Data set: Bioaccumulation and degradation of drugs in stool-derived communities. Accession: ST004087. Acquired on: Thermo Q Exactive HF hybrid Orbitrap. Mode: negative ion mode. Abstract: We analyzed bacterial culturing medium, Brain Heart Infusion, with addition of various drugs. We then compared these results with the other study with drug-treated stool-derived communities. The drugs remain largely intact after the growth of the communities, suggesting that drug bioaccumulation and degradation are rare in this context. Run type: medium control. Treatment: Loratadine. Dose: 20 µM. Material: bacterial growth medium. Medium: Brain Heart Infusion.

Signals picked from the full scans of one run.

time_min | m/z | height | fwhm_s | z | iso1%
0.53 | 119.975 | 2.3e5 | 2 | - | -
0.53 | 388.224 | 2.1e5 | 3 | - | -
0.53 | 241.119 | 1.7e5 | 4 | - | -
0.53 | 127.951 | 1.7e5 | 2 | - | -
0.53 | 196.098 | 1.7e5 | 6 | - | -
0.53 | 327.005 | 1.6e5 | 6 | - | -
0.53 | 216.087 | 1.6e5 | 6 | - | -
0.53 | 170.045 | 1.5e5 | 7 | - | -
0.53 | 317.117 | 1.4e5 | 3 | - | -
0.53 | 250.120 | 1.4e5 | 4 | - | -
0.54 | 354.240 | 8.3e5 | 3 | 1 | 18
0.54 | 110.024 | 5.5e5 | 2 | - | -
0.54 | 255.171 | 5.2e5 | 5 | - | -
0.54 | 152.035 | 4.8e5 | 3 | - | -
0.54 | 224.093 | 4.2e5 | 6 | - | -
0.54 | 253.002 | 3.8e5 | 2 | - | -
0.54 | 93.034 | 3.8e5 | 3 | - | -
0.54 | 230.996 | 3.5e5 | 3 | - | -
0.54 | 391.034 | 3.4e5 | 2 | - | -
0.54 | 178.050 | 3.1e5 | 5 | - | -
0.54 | 269.114 | 3.0e5 | 7 | - | -
0.54 | 232.101 | 2.4e5 | 4 | - | -
0.54 | 464.163 | 2.3e5 | 2 | - | -
0.54 | 267.135 | 2.1e5 | 9 | - | -
0.54 | 396.214 | 1.9e5 | 3 | - | -
0.54 | 79.956 | 1.9e5 | 2 | - | -
0.54 | 179.071 | 1.5e5 | 3 | - | -
0.54 | 184.097 | 1.3e5 | 2 | - | -
0.54 | 238.108 | 1.4e6 | 5 | 1 | 16
0.54 | 271.130 | 9.7e5 | 6 | - | -
0.54 | 139.003 | 8.0e5 | 3 | - | -
0.54 | 283.130 | 5.3e5 | 3 | - | -
0.54 | 512.148 | 5.3e5 | 2 | - | -
0.54 | 138.055 | 4.9e5 | 2 | - | -
0.54 | 214.072 | 4.9e5 | 6 | - | -
0.54 | 299.919 | 3.9e5 | 8 | - | -
0.54 | 124.040 | 3.8e5 | 5 | - | -
0.54 | 177.040 | 3.7e5 | 5 | - | -
0.54 | 329.233 | 3.3e5 | 2 | - | -
0.54 | 253.119 | 3.0e5 | 4 | - | -
0.54 | 241.156 | 3.0e5 | 6 | - | -
0.54 | 297.145 | 2.7e5 | 6 | - | -
0.54 | 271.999 | 2.6e5 | 3 | - | -
0.54 | 292.119 | 2.4e5 | 5 | - | -
0.54 | 254.103 | 2.3e5 | 6 | - | -
0.54 | 322.177 | 2.0e5 | 4 | - | -
0.54 | 188.986 | 1.9e5 | 3 | - | -
0.54 | 97.065 | 1.8e5 | 2 | - | -
0.54 | 123.056 | 1.8e5 | 2 | - | -
0.54 | 203.128 | 1.7e5 | 2 | - | -
0.54 | 302.140 | 1.7e5 | 4 | - | -
0.54 | 157.067 | 1.6e5 | 3 | - | -
0.54 | 321.018 | 1.4e5 | 35 | - | -
0.54 | 352.188 | 1.3e5 | 7 | - | -
0.54 | 114.092 | 1.3e5 | 5 | - | -
0.54 | 240.124 | 1.3e5 | 4 | - | -
0.55 | 173.081 | 7.9e5 | 4 | - | -
0.55 | 355.128 | 4.6e5 | 3 | - | -
0.55 | 273.125 | 2.7e5 | 5 | - | -
0.55 | 358.166 | 2.6e5 | 6 | - | -
0.55 | 202.929 | 2.5e5 | 3 | - | -
0.55 | 340.224 | 2.4e5 | 4 | - | -
0.55 | 396.251 | 2.3e5 | 2 | - | -
0.55 | 143.071 | 2.1e5 | 7 | - | -
0.55 | 299.197 | 2.1e5 | 3 | - | -
0.55 | 190.894 | 1.9e5 | 2 | - | -
0.55 | 369.144 | 1.8e5 | 2 | - | -
0.55 | 355.092 | 1.6e5 | 3 | - | -
0.55 | 466.160 | 1.6e5 | 3 | - | -
0.55 | 99.044 | 1.6e5 | 3 | - | -
0.55 | 242.103 | 1.5e5 | 3 | - | -
0.55 | 266.016 | 1.4e5 | 3 | - | -
0.56 | 126.019 | 8.3e5 | 2 | - | -
0.56 | 61.987 | 6.9e5 | 4 | - | -
0.56 | 330.135 | 6.4e5 | 2 | - | -
0.56 | 188.897 | 3.6e5 | 2 | - | -
0.56 | 309.146 | 3.2e5 | 3 | - | -
0.56 | 166.050 | 3.1e5 | 5 | - | -
0.56 | 164.986 | 2.4e5 | 6 | - | -
0.56 | 194.045 | 2.0e5 | 10 | - | -
0.56 | 139.006 | 1.9e5 | 3 | - | -
0.56 | 274.109 | 1.7e5 | 3 | - | -
0.56 | 223.109 | 1.7e5 | 5 | - | -
0.56 | 252.948 | 1.7e5 | 5 | - | -
0.56 | 94.029 | 1.5e5 | 6 | - | -
0.56 | 271.167 | 9.1e5 | 6 | - | -
0.56 | 285.182 | 7.8e5 | 3 | 1 | 21
0.56 | 242.013 | 7.2e5 | 3 | - | -
0.56 | 250.109 | 5.0e5 | 4 | - | -
0.56 | 71.013 | 3.5e5 | 4 | - | -
0.56 | 273.088 | 3.5e5 | 6 | - | -
0.56 | 309.125 | 2.0e5 | 2 | - | -
0.56 | 385.160 | 1.9e5 | 4 | - | -
0.56 | 329.172 | 1.8e5 | 4 | - | -
0.56 | 315.099 | 1.6e5 | 11 | - | -
0.56 | 109.040 | 1.4e5 | 5 | - | -
0.56 | 245.093 | 1.4e5 | 4 | - | -
0.56 | 211.108 | 1.4e5 | 9 | - | -
0.56 | 258.098 | 1.3e5 | 5 | - | -
0.56 | 272.133 | 1.3e5 | 4 | - | -
0.57 | 95.024 | 9.5e5 | 4 | - | -
0.57 | 153.030 | 8.3e5 | 2 | - | -
0.57 | 228.124 | 7.9e5 | 4 | - | -
0.57 | 182.009 | 7.2e5 | 5 | - | -
0.57 | 167.034 | 6.8e5 | 4 | - | -
0.57 | 275.140 | 4.9e5 | 5 | - | -
0.57 | 421.187 | 3.3e5 | 2 | - | -
0.57 | 138.019 | 3.3e5 | 3 | - | -
0.57 | 274.093 | 2.6e5 | 5 | - | -
0.57 | 437.292 | 2.2e5 | 2 | - | -
0.57 | 249.008 | 2.0e5 | 2 | - | -
0.57 | 113.008 | 1.9e5 | 3 | - | -
0.57 | 208.061 | 1.8e5 | 6 | - | -
0.57 | 124.991 | 1.5e5 | 4 | - | -
0.57 | 407.072 | 1.4e5 | 2 | - | -
0.58 | 197.045 | 7.1e5 | 7 | 1 | 15
0.58 | 216.980 | 4.8e5 | 5 | - | -
0.58 | 205.073 | 4.1e5 | 5 | - | -
0.58 | 185.042 | 3.6e5 | 4 | - | -
0.58 | 143.051 | 2.6e5 | 3 | - | -
0.58 | 257.984 | 2.5e5 | 4 | - | -
0.58 | 227.092 | 1.3e5 | 3 | - | -
0.58 | 419.230 | 1.2e5 | 4 | - | -
0.59 | 159.066 | 6.4e5 | 3 | - | -
0.59 | 147.044 | 2.5e5 | 4 | - | -
0.59 | 199.978 | 2.4e5 | 4 | - | -
0.59 | 189.057 | 1.5e5 | 3 | - | -
0.59 | 229.033 | 1.0e6 | 3 | - | -
0.59 | 279.109 | 4.1e5 | 2 | - | -
0.59 | 174.059 | 3.9e5 | 7 | - | -
0.59 | 249.153 | 3.5e5 | 4 | - | -
0.59 | 207.051 | 3.0e5 | 4 | - | -
0.59 | 317.172 | 2.8e5 | 5 | - | -
0.59 | 377.018 | 2.3e5 | 2 | - | -
0.59 | 289.156 | 2.1e5 | 7 | - | -
0.59 | 289.974 | 2.0e5 | 2 | - | -
0.59 | 184.043 | 2.0e5 | 6 | - | -
0.59 | 272.170 | 1.8e5 | 5 | - | -
0.59 | 250.942 | 1.7e5 | 2 | - | -
0.59 | 341.112 | 1.6e5 | 4 | - | -
0.59 | 278.103 | 1.5e5 | 8 | - | -
0.59 | 319.167 | 1.5e5 | 9 | - | -
0.59 | 245.007 | 1.4e5 | 3 | - | -
0.59 | 179.046 | 1.4e5 | 4 | - | -
0.60 | 142.033 | 1.3e6 | 4 | - | -
0.60 | 260.970 | 1.0e6 | 3 | - | -
0.60 | 220.098 | 8.0e5 | 6 | 1 | 13
0.60 | 323.099 | 7.1e5 | 2 | - | -
0.60 | 257.114 | 6.7e5 | 6 | 1 | 17
0.60 | 230.082 | 4.4e5 | 7 | - | -
0.60 | 202.072 | 3.4e5 | 5 | - | -
0.60 | 301.974 | 3.3e5 | 3 | - | -
0.60 | 244.029 | 3.2e5 | 4 | - | -
0.60 | 128.071 | 3.1e5 | 7 | - | -
0.60 | 199.072 | 3.1e5 | 2 | - | -
0.60 | 108.045 | 2.6e5 | 5 | - | -
0.60 | 262.109 | 2.6e5 | 7 | - | -
0.60 | 283.167 | 2.5e5 | 6 | - | -
0.60 | 339.156 | 2.4e5 | 6 | - | -
0.60 | 245.096 | 2.2e5 | 4 | - | -
0.60 | 168.066 | 2.2e5 | 6 | - | -
0.60 | 241.029 | 2.1e5 | 7 | - | -
0.60 | 333.028 | 1.9e5 | 3 | - | -
0.60 | 290.161 | 1.7e5 | 3 | - | -
0.60 | 326.209 | 1.7e5 | 5 | - | -
0.60 | 334.151 | 1.7e5 | 2 | - | -
0.60 | 171.066 | 1.7e5 | 4 | - | -
0.60 | 187.108 | 1.4e5 | 17 | - | -
0.60 | 297.083 | 1.4e5 | 3 | - | -
0.60 | 217.072 | 1.4e5 | 7 | - | -
0.60 | 295.130 | 1.4e5 | 6 | - | -
0.60 | 140.017 | 1.3e5 | 8 | - | -
0.61 | 61.987 | 1.3e6 | 3 | - | -
0.61 | 186.023 | 1.2e6 | 4 | - | -
0.61 | 198.077 | 3.6e5 | 7 | - | -
0.61 | 78.985 | 2.7e5 | 6 | - | -
0.61 | 318.028 | 2.1e5 | 3 | - | -
0.61 | 184.007 | 2.0e5 | 9 | - | -
0.61 | 216.124 | 1.8e5 | 9 | - | -
0.61 | 421.162 | 1.5e5 | 3 | - | -
0.62 | 305.115 | 1.5e6 | 6 | 1 | 18
0.62 | 257.151 | 1.3e6 | 6 | 1 | 15
0.62 | 228.034 | 6.1e5 | 6 | - | -
0.62 | 202.965 | 5.3e5 | 3 | - | -
0.62 | 171.027 | 3.7e5 | 3 | - | -
0.62 | 295.086 | 3.0e5 | 3 | - | -
0.62 | 204.070 | 3.0e5 | 3 | - | -
0.62 | 272.093 | 2.7e5 | 10 | - | -
0.62 | 451.293 | 2.6e5 | 5 | - | -
0.62 | 185.962 | 2.4e5 | 3 | - | -
0.62 | 123.019 | 2.0e5 | 4 | - | -
0.62 | 264.019 | 2.0e5 | 9 | - | -
0.62 | 209.082 | 1.4e5 | 7 | - | -
0.62 | 303.138 | 1.3e5 | 6 | - | -
0.62 | 180.981 | 5.3e5 | 7 | - | -
0.62 | 303.156 | 4.5e5 | 6 | - | -
0.62 | 206.997 | 4.1e5 | 3 | - | -
0.62 | 288.109 | 2.8e5 | 3 | - | -
0.62 | 212.039 | 2.6e5 | 4 | - | -
0.62 | 180.030 | 2.5e5 | 9 | - | -
